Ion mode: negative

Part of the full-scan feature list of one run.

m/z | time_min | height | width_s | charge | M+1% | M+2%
188.852 | 10.53 | 5.1e0 | 6 | - | - | -
176.830 | 10.54 | 3.7e0 | 11 | - | - | -
169.872 | 10.54 | 3.0e0 | 6 | - | - | -
112.987 | 10.55 | 9.3e0 | 3 | - | - | -
242.790 | 10.55 | 3.0e0 | 5 | - | - | -
145.873 | 10.55 | 3.0e0 | 4 | - | - | -
183.016 | 10.55 | 1.2e1 | 4 | - | - | -
153.876 | 10.55 | 8.1e0 | 6 | - | - | -
215.874 | 10.55 | 5.1e0 | 4 | - | - | -
489.681 | 10.55 | 2.0e0 | 4 | - | - | -
195.809 | 10.56 | 1.8e1 | 7 | - | - | -
143.871 | 10.56 | 7.1e0 | 5 | - | - | -
122.890 | 10.56 | 6.1e0 | 7 | - | - | -
127.870 | 10.57 | 2.3e1 | 4 | - | - | -
150.913 | 10.57 | 5.1e0 | 5 | - | - | -
168.840 | 10.58 | 1.2e1 | 4 | - | - | -
241.799 | 10.58 | 6.1e0 | 6 | - | - | -
184.873 | 10.58 | 5.1e0 | 5 | - | - | -
343.704 | 10.58 | 3.0e0 | 4 | - | - | -
118.998 | 10.59 | 7.1e0 | 2 | - | - | -
143.989 | 10.59 | 7.1e0 | 4 | - | - | -
157.866 | 10.60 | 8.1e0 | 5 | - | - | -
179.835 | 10.60 | 6.8e0 | 3 | - | - | -
271.852 | 10.60 | 2.0e0 | 4 | - | - | -
114.930 | 10.60 | 1.4e1 | 4 | - | - | -
144.922 | 10.60 | 1.3e1 | 11 | - | - | -
102.949 | 10.61 | 2.9e1 | 21 | - | - | -
123.901 | 10.61 | 6.1e0 | 3 | - | - | -
134.895 | 10.62 | 2.4e1 | 9 | - | - | -
344.868 | 10.62 | 4.1e0 | 4 | - | - | -
407.273 | 10.62 | 3.0e0 | 6 | - | - | -
134.987 | 10.63 | 1.5e1 | 5 | - | - | -
146.937 | 10.63 | 1.4e1 | 13 | - | - | -
199.806 | 10.64 | 1.5e1 | 4 | - | - | -
183.009 | 10.64 | 1.2e1 | 4 | - | - | -
125.931 | 10.65 | 1.6e1 | 4 | - | - | -
114.937 | 10.65 | 1.1e1 | 4 | - | - | -
545.638 | 10.65 | 3.0e0 | 6 | - | - | -
170.837 | 10.65 | 1.6e1 | 6 | - | - | -
164.838 | 10.65 | 9.3e0 | 3 | - | - | -
178.981 | 10.65 | 8.1e0 | 4 | - | - | -
135.898 | 10.65 | 5.1e0 | 5 | - | - | -
162.981 | 10.66 | 1.8e1 | 4 | - | - | -
173.874 | 10.66 | 1.2e1 | 7 | - | - | -
155.866 | 10.66 | 4.5e0 | 6 | - | - | -
330.978 | 10.66 | 3.0e0 | 4 | - | - | -
160.841 | 10.67 | 2.6e1 | 17 | - | - | -
206.977 | 10.67 | 1.2e1 | 3 | - | - | -
188.851 | 10.68 | 7.8e0 | 5 | - | - | -
117.929 | 10.69 | 2.9e1 | 37 | - | - | -
330.978 | 10.69 | 3.0e0 | 4 | - | - | -
143.866 | 10.72 | 9.1e0 | 5 | - | - | -
824.496 | 10.72 | 4.1e0 | 3 | - | - | -
125.931 | 10.73 | 1.1e1 | 4 | - | - | -
141.872 | 10.73 | 9.1e0 | 3 | - | - | -
112.986 | 10.74 | 8.1e0 | 4 | - | - | -
178.837 | 10.74 | 7.1e0 | 5 | - | - | -
176.829 | 10.75 | 5.1e0 | 5 | - | - | -
1465.044 | 10.75 | 2.0e0 | 5 | - | - | -
168.833 | 10.76 | 6.1e0 | 3 | - | - | -
150.892 | 10.76 | 5.1e0 | 4 | - | - | -
542.709 | 10.76 | 4.1e0 | 3 | - | - | -
136.894 | 10.77 | 1.6e1 | 3 | - | - | -
118.992 | 10.77 | 6.0e0 | 4 | - | - | -
170.832 | 10.78 | 2.3e1 | 18 | - | - | -
103.919 | 10.78 | 1.5e1 | 5 | - | - | -
206.972 | 10.80 | 1.3e1 | 4 | - | - | -
185.879 | 10.80 | 3.0e0 | 2 | - | - | -
195.811 | 10.82 | 2.5e1 | 19 | - | - | -
141.868 | 10.82 | 1.0e1 | 4 | - | - | -
199.802 | 10.82 | 1.7e1 | 6 | - | - | -
113.923 | 10.82 | 3.0e0 | 3 | - | - | -
162.838 | 10.83 | 2.5e1 | 7 | - | - | -
127.871 | 10.85 | 2.4e1 | 19 | - | - | -
162.984 | 10.86 | 1.3e1 | 8 | - | - | -
184.860 | 10.86 | 6.1e0 | 3 | - | - | -
476.167 | 10.86 | 2.0e0 | 4 | - | - | -
168.838 | 10.87 | 1.2e1 | 3 | - | - | -
157.861 | 10.87 | 6.1e0 | 3 | - | - | -
178.869 | 10.87 | 5.1e0 | 5 | - | - | -
137.901 | 10.87 | 3.0e0 | 4 | - | - | -
145.932 | 10.88 | 8.1e0 | 6 | - | - | -
112.982 | 10.88 | 7.1e0 | 4 | - | - | -
162.979 | 10.89 | 1.4e1 | 6 | - | - | -
146.940 | 10.89 | 9.1e0 | 4 | - | - | -
118.929 | 10.91 | 9.1e0 | 3 | - | - | -
136.896 | 10.93 | 1.1e1 | 7 | - | - | -
190.926 | 10.93 | 8.9e0 | 5 | - | - | -
101.938 | 10.93 | 7.1e0 | 5 | - | - | -
102.948 | 10.93 | 2.5e1 | 13 | - | - | -
134.893 | 10.94 | 2.7e1 | 14 | - | - | -
406.271 | 10.94 | 7.1e0 | 3 | - | - | -
162.844 | 10.95 | 2.2e1 | 3 | - | - | -
141.870 | 10.95 | 1.3e1 | 3 | - | - | -
122.889 | 10.95 | 6.4e0 | 7 | - | - | -
136.891 | 10.96 | 1.4e1 | 4 | - | - | -
180.868 | 10.96 | 5.1e0 | 5 | - | - | -
162.986 | 10.97 | 1.2e1 | 5 | - | - | -
217.862 | 10.98 | 9.1e0 | 4 | - | - | -
144.925 | 10.98 | 8.9e0 | 4 | - | - | -
205.827 | 10.98 | 5.1e0 | 5 | - | - | -
161.863 | 10.99 | 1.5e1 | 4 | - | - | -
206.824 | 10.99 | 6.8e0 | 7 | - | - | -
153.870 | 11.00 | 9.6e0 | 9 | - | - | -
112.987 | 11.00 | 8.1e0 | 3 | - | - | -
102.951 | 11.01 | 1.7e1 | 4 | - | - | -
170.837 | 11.01 | 1.6e1 | 4 | - | - | -
143.990 | 11.01 | 8.1e0 | 4 | - | - | -
118.991 | 11.01 | 8.1e0 | 7 | - | - | -
141.867 | 11.03 | 1.3e1 | 5 | - | - | -
177.846 | 11.03 | 7.1e0 | 5 | - | - | -
134.984 | 11.04 | 6.8e0 | 6 | - | - | -
113.928 | 11.04 | 6.2e0 | 7 | - | - | -
157.866 | 11.04 | 6.1e0 | 6 | - | - | -
103.916 | 11.05 | 9.1e0 | 5 | - | - | -
146.934 | 11.05 | 7.1e0 | 3 | - | - | -
169.873 | 11.05 | 5.1e0 | 8 | - | - | -
134.895 | 11.06 | 2.7e1 | 9 | - | - | -
162.842 | 11.07 | 2.9e1 | 6 | - | - | -
174.832 | 11.07 | 1.0e1 | 5 | - | - | -
165.858 | 11.08 | 3.0e0 | 5 | - | - | -
170.829 | 11.09 | 1.7e1 | 4 | - | - | -
172.834 | 11.10 | 1.4e1 | 4 | - | - | -
183.016 | 11.10 | 1.2e1 | 9 | - | - | -
174.876 | 11.10 | 8.5e0 | 6 | - | - | -
145.927 | 11.10 | 7.1e0 | 9 | - | - | -
144.919 | 11.13 | 1.2e1 | 5 | - | - | -
112.988 | 11.13 | 1.2e1 | 7 | - | - | -
135.897 | 11.13 | 7.1e0 | 4 | - | - | -
160.844 | 11.14 | 2.7e1 | 17 | - | - | -
123.898 | 11.14 | 7.1e0 | 3 | - | - | -
143.865 | 11.14 | 5.9e0 | 7 | - | - | -
118.996 | 11.14 | 5.1e0 | 6 | - | - | -
125.877 | 11.15 | 3.1e1 | 6 | - | - | -
195.812 | 11.15 | 2.7e1 | 16 | - | - | -
125.929 | 11.15 | 1.4e1 | 8 | - | - | -
163.866 | 11.15 | 7.5e0 | 5 | - | - | -
127.872 | 11.15 | 2.8e1 | 13 | - | - | -
485.283 | 11.15 | 1.1e1 | 8 | - | - | -
297.156 | 11.15 | 1.0e1 | 7 | - | - | -
183.011 | 11.16 | 1.0e1 | 7 | - | - | -
178.977 | 11.16 | 6.1e0 | 4 | - | - | -
129.874 | 11.16 | 6.1e0 | 6 | - | - | -
199.803 | 11.17 | 1.8e1 | 3 | - | - | -
160.845 | 11.20 | 2.9e1 | 7 | - | - | -
103.921 | 11.20 | 1.0e1 | 6 | - | - | -
155.865 | 11.20 | 7.1e0 | 4 | - | - | -
143.988 | 11.20 | 6.1e0 | 3 | - | - | -
104.928 | 11.20 | 3.0e0 | 4 | - | - | -
141.868 | 11.21 | 1.0e1 | 5 | - | - | -
135.894 | 11.23 | 7.1e0 | 5 | - | - | -
216.851 | 11.23 | 6.1e0 | 4 | - | - | -
112.985 | 11.24 | 1.1e1 | 3 | - | - | -
173.871 | 11.26 | 7.7e0 | 4 | - | - | -
178.862 | 11.26 | 4.1e0 | 6 | - | - | -
197.807 | 11.26 | 2.4e1 | 6 | - | - | -
182.860 | 11.27 | 5.1e0 | 5 | - | - | -
197.812 | 11.28 | 2.9e1 | 11 | - | - | -
145.925 | 11.29 | 7.1e0 | 5 | - | - | -
199.806 | 11.30 | 1.4e1 | 4 | - | - | -
151.881 | 11.30 | 6.1e0 | 4 | - | - | -
103.918 | 11.31 | 1.2e1 | 4 | - | - | -
174.830 | 11.31 | 7.1e0 | 5 | - | - | -
146.940 | 11.31 | 1.7e1 | 4 | - | - | -
153.869 | 11.31 | 1.0e1 | 4 | - | - | -
117.924 | 11.33 | 2.5e1 | 4 | - | - | -
102.951 | 11.33 | 2.0e1 | 12 | - | - | -
170.839 | 11.33 | 1.6e1 | 5 | - | - | -
118.994 | 11.33 | 8.1e0 | 6 | - | - | -
113.928 | 11.33 | 6.1e0 | 5 | - | - | -
160.841 | 11.36 | 2.7e1 | 12 | - | - | -
172.833 | 11.36 | 2.2e1 | 12 | - | - | -
101.936 | 11.36 | 1.1e1 | 4 | - | - | -
197.810 | 11.37 | 2.8e1 | 5 | - | - | -
144.920 | 11.37 | 1.6e1 | 11 | - | - | -
151.874 | 11.37 | 7.1e0 | 4 | - | - | -
198.858 | 11.37 | 7.1e0 | 4 | - | - | -
297.154 | 11.38 | 2.0e1 | 4 | - | - | -
136.889 | 11.38 | 1.5e1 | 8 | - | - | -
103.922 | 11.38 | 1.2e1 | 4 | - | - | -
162.840 | 11.41 | 2.6e1 | 16 | - | - | -
405.255 | 11.41 | 1.6e1 | 6 | - | - | -
102.944 | 11.41 | 1.5e1 | 3 | - | - | -
173.878 | 11.41 | 1.0e1 | 7 | - | - | -
199.851 | 11.42 | 1.6e1 | 5 | - | - | -
118.896 | 11.42 | 4.1e0 | 3 | - | - | -
164.837 | 11.43 | 1.0e1 | 4 | - | - | -
311.161 | 11.43 | 8.1e0 | 5 | - | - | -
134.985 | 11.43 | 7.1e0 | 7 | - | - | -
160.902 | 11.43 | 6.0e0 | 4 | - | - | -
217.868 | 11.43 | 5.1e0 | 5 | - | - | -
161.863 | 11.44 | 1.3e1 | 3 | - | - | -
206.820 | 11.45 | 5.1e0 | 4 | - | - | -
141.868 | 11.46 | 1.2e1 | 13 | - | - | -
195.809 | 11.47 | 1.8e1 | 9 | - | - | -
217.868 | 11.47 | 5.1e0 | 5 | - | - | -
337.215 | 11.47 | 4.3e0 | 3 | - | - | -
160.841 | 11.48 | 2.3e1 | 7 | - | - | -
127.870 | 11.48 | 2.1e1 | 5 | - | - | -
174.834 | 11.48 | 5.8e0 | 3 | - | - | -
178.836 | 11.48 | 4.1e0 | 5 | - | - | -
118.926 | 11.49 | 1.4e1 | 8 | - | - | -
122.895 | 11.49 | 5.1e0 | 9 | - | - | -
339.198 | 11.50 | 1.2e1 | 3 | - | - | -
118.991 | 11.50 | 8.1e0 | 3 | - | - | -
134.990 | 11.51 | 1.2e1 | 8 | - | - | -
266.148 | 11.51 | 8.7e0 | 5 | - | - | -
159.865 | 11.51 | 7.4e0 | 3 | - | - | -
123.900 | 11.51 | 7.1e0 | 8 | - | - | -
119.915 | 11.51 | 5.1e0 | 4 | - | - | -
104.929 | 11.53 | 4.1e0 | 7 | - | - | -
168.838 | 11.53 | 1.7e1 | 7 | - | - | -
134.894 | 11.54 | 2.8e1 | 33 | - | - | -
200.857 | 11.55 | 8.0e0 | 4 | - | - | -
183.017 | 11.56 | 1.0e1 | 6 | - | - | -
208.825 | 11.57 | 5.1e0 | 3 | - | - | -
197.811 | 11.58 | 3.2e1 | 11 | - | - | -
102.947 | 11.59 | 2.4e1 | 13 | - | - | -
101.933 | 11.59 | 1.0e1 | 5 | - | - | -
277.146 | 11.59 | 7.1e0 | 5 | - | - | -
127.873 | 11.59 | 2.6e1 | 5 | - | - | -
485.285 | 11.59 | 1.2e1 | 6 | - | - | -
162.981 | 11.60 | 9.2e0 | 4 | - | - | -
266.160 | 11.61 | 5.1e0 | 4 | - | - | -
117.928 | 11.64 | 2.7e1 | 16 | - | - | -
141.868 | 11.64 | 1.4e1 | 5 | - | - | -
159.870 | 11.64 | 1.1e1 | 8 | - | - | -
127.870 | 11.65 | 1.9e1 | 4 | - | - | -
205.843 | 11.65 | 9.3e0 | 7 | - | - | -
637.135 | 11.65 | 5.1e0 | 3 | - | - | -
195.816 | 11.66 | 2.3e1 | 6 | - | - | -
125.928 | 11.66 | 2.1e1 | 18 | - | - | -
127.873 | 11.66 | 2.1e1 | 8 | - | - | -
195.810 | 11.68 | 2.4e1 | 10 | - | - | -
144.916 | 11.68 | 1.2e1 | 2 | - | - | -
145.930 | 11.68 | 9.1e0 | 6 | - | - | -
128.930 | 11.68 | 4.1e0 | 4 | - | - | -
170.838 | 11.69 | 1.9e1 | 5 | - | - | -
118.899 | 11.69 | 4.1e0 | 4 | - | - | -
114.934 | 11.70 | 1.6e1 | 14 | - | - | -
339.205 | 11.70 | 8.1e0 | 6 | - | - | -
173.891 | 11.71 | 8.1e0 | 4 | - | - | -
741.515 | 11.71 | 3.0e0 | 6 | - | - | -
178.979 | 11.72 | 1.4e1 | 3 | - | - | -
134.989 | 11.72 | 1.1e1 | 4 | - | - | -
297.151 | 11.73 | 1.6e1 | 5 | - | - | -
125.924 | 11.73 | 1.6e1 | 4 | - | - | -
135.894 | 11.73 | 7.5e0 | 4 | - | - | -
165.855 | 11.73 | 5.1e0 | 4 | - | - | -
123.905 | 11.74 | 6.6e0 | 4 | - | - | -
405.269 | 11.75 | 1.7e1 | 8 | - | - | -
176.834 | 11.75 | 5.6e0 | 7 | - | - | -
170.833 | 11.79 | 2.2e1 | 11 | - | - | -
101.932 | 11.79 | 1.3e1 | 4 | - | - | -
112.985 | 11.79 | 8.1e0 | 14 | - | - | -
174.831 | 11.79 | 7.7e0 | 3 | - | - | -
195.813 | 11.80 | 2.4e1 | 5 | - | - | -
143.864 | 11.81 | 7.1e0 | 4 | - | - | -
134.893 | 11.82 | 2.8e1 | 5 | - | - | -
206.971 | 11.82 | 1.5e1 | 10 | - | - | -
183.017 | 11.82 | 8.1e0 | 5 | - | - | -
113.925 | 11.82 | 7.1e0 | 4 | - | - | -
161.862 | 11.85 | 2.2e1 | 5 | - | - | -
405.272 | 11.85 | 1.7e1 | 4 | - | - | -
125.928 | 11.85 | 1.3e1 | 4 | - | - | -
112.988 | 11.86 | 9.1e0 | 3 | - | - | -
123.905 | 11.86 | 5.1e0 | 4 | - | - | -
353.212 | 11.86 | 4.1e0 | 4 | - | - | -
159.873 | 11.87 | 1.8e1 | 5 | - | - | -
127.871 | 11.87 | 1.7e1 | 3 | - | - | -
118.926 | 11.87 | 1.1e1 | 15 | - | - | -
176.831 | 11.87 | 5.1e0 | 5 | - | - | -
137.007 | 11.88 | 2.9e1 | 4 | - | - | -
178.978 | 11.89 | 1.1e1 | 5 | - | - | -
217.872 | 11.90 | 1.0e1 | 5 | - | - | -
160.842 | 11.91 | 2.4e1 | 7 | - | - | -
118.990 | 11.91 | 9.7e0 | 5 | - | - | -
207.835 | 11.91 | 7.1e0 | 3 | - | - | -
266.147 | 11.91 | 6.1e0 | 3 | - | - | -
112.981 | 11.91 | 5.1e0 | 4 | - | - | -
170.836 | 11.91 | 3.2e1 | 6 | - | - | -
199.850 | 11.91 | 1.8e1 | 5 | - | - | -
174.833 | 11.93 | 1.0e1 | 3 | - | - | -
141.866 | 11.93 | 9.1e0 | 4 | - | - | -
197.804 | 11.94 | 2.6e1 | 4 | - | - | -
162.838 | 11.94 | 1.7e1 | 6 | - | - | -
102.947 | 11.95 | 1.8e1 | 5 | - | - | -
125.871 | 11.96 | 2.6e1 | 3 | - | - | -
102.950 | 11.96 | 2.4e1 | 5 | - | - | -
103.922 | 11.97 | 8.2e0 | 5 | - | - | -
144.926 | 11.97 | 8.1e0 | 6 | - | - | -
178.983 | 11.97 | 7.1e0 | 5 | - | - | -
162.982 | 11.97 | 1.0e1 | 8 | - | - | -
206.975 | 11.98 | 1.3e1 | 5 | - | - | -
151.880 | 11.99 | 6.1e0 | 3 | - | - | -
145.930 | 12.00 | 1.0e1 | 5 | - | - | -
174.828 | 12.00 | 8.6e0 | 6 | - | - | -
125.927 | 12.01 | 2.1e1 | 11 | - | - | -
143.865 | 12.01 | 9.1e0 | 5 | - | - | -
137.010 | 12.02 | 2.5e1 | 6 | - | - | -
180.853 | 12.02 | 7.1e0 | 6 | - | - | -
161.867 | 12.02 | 1.7e1 | 3 | - | - | -
144.922 | 12.02 | 1.1e1 | 3 | - | - | -
118.993 | 12.02 | 6.1e0 | 5 | - | - | -
134.985 | 12.03 | 1.0e1 | 3 | - | - | -
123.904 | 12.04 | 7.1e0 | 5 | - | - | -
815.505 | 12.04 | 6.1e0 | 4 | - | - | -
168.836 | 12.05 | 1.4e1 | 8 | - | - | -
197.809 | 12.06 | 2.9e1 | 11 | - | - | -
183.013 | 12.06 | 9.1e0 | 5 | - | - | -
137.006 | 12.07 | 3.0e1 | 9 | - | - | -
405.269 | 12.07 | 2.2e1 | 19 | - | - | -
200.856 | 12.07 | 8.1e0 | 8 | - | - | -
217.857 | 12.07 | 8.1e0 | 4 | - | - | -
114.938 | 12.08 | 1.8e1 | 11 | - | - | -
102.949 | 12.08 | 1.9e1 | 6 | - | - | -
485.276 | 12.08 | 1.7e1 | 6 | - | - | -
162.981 | 12.08 | 1.2e1 | 3 | - | - | -
117.928 | 12.09 | 3.1e1 | 26 | - | - | -
125.875 | 12.09 | 2.7e1 | 8 | - | - | -
144.920 | 12.09 | 1.2e1 | 3 | - | - | -
112.983 | 12.09 | 5.3e0 | 4 | - | - | -
164.838 | 12.10 | 8.1e0 | 6 | - | - | -
199.859 | 12.11 | 1.0e1 | 5 | - | - | -
162.841 | 12.12 | 2.0e1 | 11 | - | - | -
159.879 | 12.12 | 9.1e0 | 4 | - | - | -
168.839 | 12.13 | 1.9e1 | 10 | - | - | -
141.867 | 12.13 | 1.3e1 | 3 | - | - | -
187.847 | 12.13 | 6.1e0 | 4 | - | - | -
136.893 | 12.14 | 1.4e1 | 6 | - | - | -
143.863 | 12.15 | 5.1e0 | 4 | - | - | -
114.934 | 12.17 | 1.4e1 | 4 | - | - | -
198.868 | 12.17 | 5.1e0 | 4 | - | - | -
134.891 | 12.18 | 2.6e1 | 4 | - | - | -
172.832 | 12.18 | 2.4e1 | 4 | - | - | -
125.872 | 12.18 | 2.4e1 | 6 | - | - | -
112.985 | 12.18 | 8.1e0 | 5 | - | - | -
160.843 | 12.19 | 1.6e1 | 3 | - | - | -
103.917 | 12.19 | 4.1e0 | 5 | - | - | -
195.814 | 12.19 | 1.9e1 | 4 | - | - | -
199.852 | 12.20 | 1.6e1 | 8 | - | - | -
118.935 | 12.21 | 1.0e1 | 3 | - | - | -
173.870 | 12.21 | 6.1e0 | 3 | - | - | -
165.855 | 12.21 | 5.9e0 | 4 | - | - | -
125.929 | 12.22 | 1.7e1 | 3 | - | - | -
113.932 | 12.22 | 7.6e0 | 3 | - | - | -
170.835 | 12.24 | 2.6e1 | 11 | - | - | -
216.855 | 12.24 | 1.4e1 | 3 | - | - | -
134.986 | 12.24 | 1.2e1 | 11 | - | - | -
163.841 | 12.24 | 3.5e0 | 4 | - | - | -
152.912 | 12.24 | 3.0e0 | 5 | - | - | -
183.018 | 12.24 | 1.1e1 | 8 | - | - | -
272.788 | 12.24 | 5.1e0 | 4 | - | - | -
174.832 | 12.25 | 1.4e1 | 4 | - | - | -
144.926 | 12.26 | 1.1e1 | 5 | - | - | -
112.987 | 12.26 | 9.1e0 | 8 | - | - | -
118.904 | 12.26 | 6.1e0 | 11 | - | - | -
311.170 | 12.28 | 2.6e1 | 6 | - | - | -
197.810 | 12.28 | 2.4e1 | 9 | - | - | -
101.931 | 12.28 | 1.1e1 | 3 | - | - | -
122.895 | 12.28 | 5.1e0 | 6 | - | - | -
485.281 | 12.29 | 2.2e1 | 12 | - | - | -
135.894 | 12.29 | 5.1e0 | 3 | - | - | -
195.816 | 12.30 | 1.8e1 | 6 | - | - | -
134.895 | 12.30 | 3.2e1 | 16 | - | - | -
199.808 | 12.30 | 1.9e1 | 8 | - | - | -
168.835 | 12.30 | 1.3e1 | 4 | - | - | -
741.461 | 12.30 | 1.0e1 | 5 | - | - | -
217.859 | 12.30 | 6.1e0 | 3 | - | - | -
368.967 | 12.30 | 3.0e0 | 4 | - | - | -
136.895 | 12.31 | 1.8e1 | 4 | - | - | -
161.863 | 12.31 | 1.8e1 | 5 | - | - | -
174.867 | 12.31 | 1.1e1 | 4 | - | - | -
325.181 | 12.31 | 7.9e0 | 5 | - | - | -
118.932 | 12.32 | 1.1e1 | 4 | - | - | -
178.979 | 12.32 | 8.8e0 | 4 | - | - | -
162.838 | 12.33 | 2.0e1 | 7 | - | - | -
311.179 | 12.33 | 1.7e1 | 5 | - | - | -
125.875 | 12.34 | 2.2e1 | 5 | - | - | -
160.846 | 12.35 | 2.5e1 | 8 | - | - | -
114.932 | 12.35 | 1.4e1 | 9 | - | - | -
102.947 | 12.35 | 1.8e1 | 16 | - | - | -
127.869 | 12.36 | 1.5e1 | 6 | - | - | -
344.856 | 12.36 | 5.1e0 | 4 | - | - | -
815.485 | 12.37 | 1.1e1 | 3 | - | - | -
101.937 | 12.37 | 7.1e0 | 7 | - | - | -
125.934 | 12.38 | 1.3e1 | 4 | - | - | -
180.865 | 12.38 | 1.0e1 | 5 | - | - | -
311.168 | 12.39 | 2.7e1 | 4 | - | - | -
195.813 | 12.41 | 1.9e1 | 7 | - | - | -
174.825 | 12.41 | 8.1e0 | 4 | - | - | -
144.917 | 12.41 | 7.5e0 | 6 | - | - | -
272.786 | 12.41 | 7.1e0 | 4 | - | - | -
206.973 | 12.41 | 1.1e1 | 4 | - | - | -
113.924 | 12.42 | 6.4e0 | 4 | - | - | -
144.923 | 12.43 | 1.0e1 | 3 | - | - | -
187.979 | 12.43 | 6.1e0 | 6 | - | - | -
125.928 | 12.44 | 1.4e1 | 5 | - | - | -
146.936 | 12.44 | 1.0e1 | 8 | - | - | -
125.877 | 12.45 | 2.1e1 | 9 | - | - | -
